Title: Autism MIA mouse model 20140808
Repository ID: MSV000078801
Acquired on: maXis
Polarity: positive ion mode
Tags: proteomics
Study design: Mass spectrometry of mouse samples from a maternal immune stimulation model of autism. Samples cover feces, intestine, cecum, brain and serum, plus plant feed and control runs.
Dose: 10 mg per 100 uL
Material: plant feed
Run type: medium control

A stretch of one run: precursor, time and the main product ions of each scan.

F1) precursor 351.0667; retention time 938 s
                m/z  relative abundance
=======================================
            256.997                 100
            319.109                 100
            178.086                  94
            219.022                  94
            198.016                  91
            210.087                  89
            201.065                  88
            303.075                  88
            207.091                  86
            236.907                  86
            321.141                  86
            105.038                  84
            290.052                  84
            349.250                  84
            202.028                  81
            290.908                  81
            144.109                  80
            207.068                  80

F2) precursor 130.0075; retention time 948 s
                m/z  relative abundance
=======================================
            116.928                 100
             50.817                  67
            113.510                  14

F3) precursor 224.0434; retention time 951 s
                m/z  relative abundance
=======================================
            184.968                 100
            215.042                  65
            224.040                  49
            207.142                  40
            166.959                  34
            206.067                  29
            196.087                  26
            180.947                  25
            162.035                  24
            190.079                  24
            106.114                  24
            136.932                  24
            156.973                  24
            162.940                  24
            197.969                  24
            209.073                  24
            184.178                  23
            105.032                  23

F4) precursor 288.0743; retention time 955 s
                m/z  relative abundance
=======================================
            244.933                 100
            206.993                  78
            214.058                  68
            232.058                  68
            286.236                  68
            288.076                  68
            185.982                  67
            170.056                  66
            184.072                  66
            238.053                  66
            268.046                  65
            275.084                  65
            200.047                  64
            226.074                  61
            269.082                  61
            269.925                  60
            193.077                  59
            273.072                  59

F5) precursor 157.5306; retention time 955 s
                m/z  relative abundance
=======================================
            133.980                 100
            115.970                  62
            146.020                  49
            155.053                  41
            115.990                  40
            124.975                  40
             98.030                  39
            128.026                  38
            133.999                  37
            120.954                  35
            132.023                  34
             97.961                  31
            138.059                  30
            107.991                  26
            110.070                  26
            116.978                  25
            142.984                  25
            106.993                  24

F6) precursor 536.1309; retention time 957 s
                m/z  relative abundance
=======================================
            145.027                 100
            177.056                  54
            310.898                  51
            405.081                  48
            174.978                  46
            436.250                  44
            146.053                  43
            166.047                  43
            468.815                  43
            181.045                  43
            300.053                  43
            340.144                  43
            161.109                  42
            286.082                  42
            207.025                  41
            244.006                  41
            407.037                  41
            293.025                  40

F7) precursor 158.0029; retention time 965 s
                m/z  relative abundance
=======================================
            133.980                 100
            106.992                  37
            142.992                  29
            134.941                  29
            124.973                  26
            115.969                  26
             90.949                  26
            133.027                  21
            137.028                  21
            138.042                  21
            143.980                  21
            116.976                  17
            135.077                  17
            120.020                  16
            140.814                  16
            122.013                  13
            117.150                  12
            151.033                  12

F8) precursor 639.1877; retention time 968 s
                m/z  relative abundance
=======================================
            331.082                 100
            493.131                  52
            332.086                  34
            301.086                  29
            639.184                  24
            339.114                  23
            387.127                  19
            177.055                  17
            137.056                  17
            210.996                  17
            505.746                  17
            276.977                  17
            315.139                  16
            219.089                  15
            636.187                  15
            250.043                  15
            221.987                  15
            282.108                  15

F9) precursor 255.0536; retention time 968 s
                m/z  relative abundance
=======================================
            234.948                 100
            252.960                  48
            253.142                  42
            235.946                  38
            216.936                  37
            153.017                  31
            201.005                  30
            253.084                  30
            223.017                  27
            198.925                  26
            227.089                  26
            240.075                  26
            248.090                  25
            183.073                  23
            159.089                  22
            199.932                  22
            218.889                  22
            237.112                  22

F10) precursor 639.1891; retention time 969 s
                m/z  relative abundance
=======================================
            331.084                 100
            332.082                  30
            639.193                  29
            493.133                  28
            333.096                  20
            541.652                  18
            505.120                  18
            177.900                  17
            356.055                  16
            389.066                  16
            494.139                  16
            509.169                  16
            512.139                  16
            636.334                  16
            205.066                  16
            452.107                  16
            207.065                  15
            382.706                  15

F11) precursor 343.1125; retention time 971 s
                m/z  relative abundance
=======================================
            177.053                 100
            301.063                  64
            181.055                  44
            276.014                  34
            267.923                  34
            278.030                  34
            223.079                  33
            279.182                  33
            302.923                  33
            255.003                  32
            287.077                  32
            245.173                  32
             72.941                  31
            183.191                  31
            245.101                  31
            117.075                  29
            213.096                  29
            219.136                  29

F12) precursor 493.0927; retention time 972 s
                m/z  relative abundance
=======================================
            317.064                 100
            331.082                  66
            302.046                  57
            493.099                  53
            318.065                  27
            429.023                  25
            450.080                  24
            260.138                  23
            468.011                  23
            133.098                  23
            178.070                  23
            306.907                  23
            440.390                  22
            206.085                  21
            342.022                  21
            443.480                  21
            337.984                  20
            459.151                  20
